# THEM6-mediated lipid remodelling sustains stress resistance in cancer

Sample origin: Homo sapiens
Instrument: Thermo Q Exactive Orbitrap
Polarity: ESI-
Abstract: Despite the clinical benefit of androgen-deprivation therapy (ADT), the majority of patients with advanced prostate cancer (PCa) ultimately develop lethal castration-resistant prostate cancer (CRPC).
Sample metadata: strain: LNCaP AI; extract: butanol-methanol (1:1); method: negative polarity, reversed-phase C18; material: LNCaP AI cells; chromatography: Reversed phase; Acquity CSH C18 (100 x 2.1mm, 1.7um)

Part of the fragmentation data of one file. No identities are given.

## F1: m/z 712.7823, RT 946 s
Peak m/z	Abundance
62.9587	7
75.0525	7
75.0625	7
78.9588	14
96.9695	100
155.8553	7
176.9360	38
194.9467	46
216.9286	16
260.7291	8
342.7946	10

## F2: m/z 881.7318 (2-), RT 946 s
Peak m/z	Abundance
136.1001	16
155.8608	17
157.9298	16
176.9354	35
194.9461	100
198.9176	38
216.9277	31
233.4885	23
252.0360	20
258.5150	20
404.9861	24
804.4253	28
828.6329	46
919.8398	28
980.6478	86
1078.6146	32
1351.4989	28
1438.6779	34

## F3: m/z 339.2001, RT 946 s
Peak m/z	Abundance
72.8920	2
74.8872	2
78.9587	2
218.9324	3
256.7877	2
305.0566	2
339.2003	100

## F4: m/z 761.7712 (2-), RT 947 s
Peak m/z	Abundance
156.0641	10
176.9358	82
194.9466	100
216.9281	23
254.5492	12
285.9167	10
626.1783	13
686.6973	25
704.7117	40
722.7199	20
740.7285	49
740.8591	12
820.7050	13
838.7051	86
929.3971	13

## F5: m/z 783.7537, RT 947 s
Peak m/z	Abundance
78.9588	33
84.0008	15
96.0161	16
96.9695	100
124.8296	16
176.9362	40
187.8084	16
194.9469	68
198.9183	31
216.9273	22
391.6949	19
430.2409	20
752.0816	19

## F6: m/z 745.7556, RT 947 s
Peak m/z	Abundance
63.0039	8
78.9588	12
87.8779	9
96.9698	100
116.9745	10
176.9356	17
194.9472	13
198.9173	16
216.9277	18
379.8222	11
421.3330	14

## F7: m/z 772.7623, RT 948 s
Peak m/z	Abundance
61.0768	7
63.0348	7
73.0283	7
74.9551	7
78.9589	13
84.9909	6
96.0139	6
96.9696	65
176.9357	42
184.0618	8
194.9464	33
216.9299	8
420.8257	12
424.7968	49
442.8081	100
460.8175	84
474.0763	9
478.8293	70
522.7731	28
558.7993	24
576.8047	33

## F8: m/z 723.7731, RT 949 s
Peak m/z	Abundance
54.8991	8
61.9008	9
96.9695	100
122.9750	10
176.9358	61
194.9458	68
198.9189	9
484.2094	11

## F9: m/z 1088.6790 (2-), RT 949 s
Peak m/z	Abundance
160.6190	8
194.9474	8
261.9423	10
276.5475	12
378.7196	11
540.1828	15
544.7559	16
580.7734	18
598.7874	63
647.7779	18
696.7632	100

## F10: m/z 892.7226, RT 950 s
Peak m/z	Abundance
62.9445	12
96.9696	100
176.9359	18
194.9459	27
198.9187	20
216.9288	22
395.2952	17
464.7857	23
526.7435	56
544.7582	70
580.7798	30
598.7855	92
831.4919	18
831.8638	20

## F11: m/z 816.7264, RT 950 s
Peak m/z	Abundance
96.9697	100
176.1852	14
198.9190	19
202.0314	14
271.1979	16
288.8874	15
376.1180	15
380.1310	14
526.4586	15
548.7258	19
549.0952	15
566.7357	70
584.7419	22

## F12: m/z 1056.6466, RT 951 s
Peak m/z	Abundance
198.9185	71
206.1603	74
228.1936	72
294.8662	71
294.9112	78
432.8144	72
586.1971	77
821.3690	94
887.4603	87
932.0801	100

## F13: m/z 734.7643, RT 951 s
Peak m/z	Abundance
78.9588	14
96.9696	100
176.9357	52
194.9472	23
198.9180	15
216.9286	22
522.4821	11

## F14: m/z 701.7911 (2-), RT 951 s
Peak m/z	Abundance
96.9697	85
122.5912	8
129.6900	9
176.9365	73
194.9470	100
209.2638	9
216.9289	38
257.3036	9
486.6439	10
584.7422	10
602.7614	11
620.7802	10
664.7028	11
694.6291	11
696.7682	14
718.7493	69
816.7144	13
1072.9740	11

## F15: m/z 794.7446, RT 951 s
Peak m/z	Abundance
78.9587	25
96.9697	100
112.9714	12
176.9361	30
194.9464	26
198.9175	29
216.9288	27
265.9654	14
277.1520	14
347.0595	15
464.7870	25
520.5381	19
526.7441	75
544.7563	91
562.7684	50
580.7777	56
598.7917	20
649.8077	15

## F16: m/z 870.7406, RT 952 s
Peak m/z	Abundance
65.0102	13
96.9697	73
176.9360	31
194.9463	69
442.8076	60
460.8167	100
478.8286	21
576.8075	69

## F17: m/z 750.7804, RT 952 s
Peak m/z	Abundance
54.9053	6
61.0439	7
78.9584	10
84.9685	6
96.9695	61
132.8904	6
165.8325	8
176.9357	33
194.9466	49
216.9294	33
318.8754	12
336.8889	14
402.8159	10
420.8260	51
427.7750	7
430.1104	7
438.8369	48
456.8476	100
497.8756	9

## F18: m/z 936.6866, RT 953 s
Peak m/z	Abundance
72.9654	50
96.9694	100
172.8023	52
198.7745	53
215.1754	51
248.8502	50
273.2374	59
308.8784	64
339.7910	50
439.8444	58
650.6782	97
668.6890	89
686.6964	80

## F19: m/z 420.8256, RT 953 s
Peak m/z	Abundance
55.0184	22
78.9586	22
80.9650	100
176.7877	24
178.0247	26
267.8984	26
402.4080	25

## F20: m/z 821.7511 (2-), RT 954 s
Peak m/z	Abundance
122.8652	7
129.9291	7
176.9356	69
194.9467	100
216.9281	10
226.8946	10
240.1864	11
288.1685	11
464.4066	14
762.7151	19
806.6616	21
824.6550	19
860.6877	65
958.6677	63
988.8939	14
1529.9967	16

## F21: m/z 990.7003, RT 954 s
Peak m/z	Abundance
78.9588	23
96.9694	46
194.9473	34
198.9191	29
246.8146	29
316.1521	26
343.7413	23
419.8318	26
477.6530	24
544.7559	100
554.3453	27
562.7629	55
580.7742	38
598.7883	47
668.3475	26
696.7645	35
837.6439	24
837.9958	25
931.2823	27

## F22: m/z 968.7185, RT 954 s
Peak m/z	Abundance
78.9588	14
96.9693	31
105.0005	16
126.0718	14
141.1604	18
176.9365	30
183.2151	15
194.9468	70
219.8002	15
274.8047	16
297.1997	15
440.3980	19
460.8192	22
472.9832	16
533.4542	17
576.8052	100
661.6304	17
686.7875	21

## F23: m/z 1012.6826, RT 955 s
Peak m/z	Abundance
96.9696	88
244.0394	44
566.7360	100
584.7505	86
620.7713	54
646.7054	51
718.7421	49
845.4434	45
887.7755	55

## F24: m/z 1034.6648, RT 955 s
Peak m/z	Abundance
96.9695	63
302.7744	50
649.7465	47
653.7689	59
668.6887	68
686.6969	74
704.7142	100

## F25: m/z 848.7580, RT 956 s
Peak m/z	Abundance
96.9695	47
176.9367	32
194.9461	55
360.0272	24
420.8252	30
456.8456	100

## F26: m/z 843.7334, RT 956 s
Peak m/z	Abundance
96.9695	100
176.9358	19
194.9464	34
198.9187	28
270.7984	19

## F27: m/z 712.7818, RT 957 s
Peak m/z	Abundance
78.9588	15
93.8817	8
96.9697	100
176.9364	43
194.9466	60
216.9288	12
237.0127	9
277.2744	13
453.5103	12
471.5203	10
478.5043	10
596.3914	10

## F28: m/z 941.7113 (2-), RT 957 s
Peak m/z	Abundance
176.9363	50
194.9470	58
198.9173	47
211.7739	34
216.9285	100
360.6223	46
397.5817	45
401.6154	56
404.8784	43
406.8765	44
598.7919	91
626.1987	52
647.7748	57
888.9962	55
916.7188	58
1002.6306	61
1611.9655	63

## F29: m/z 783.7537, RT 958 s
Peak m/z	Abundance
96.9697	100
99.8997	14
155.0258	13
194.9470	59
198.9164	13
200.9766	12
216.9280	16
669.2330	15
708.4687	16

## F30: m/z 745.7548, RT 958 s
Peak m/z	Abundance
54.9069	11
67.9414	12
78.9586	20
96.9695	100
176.9367	15
198.9180	27
216.9282	46
283.1934	12
288.9444	13
541.5912	12
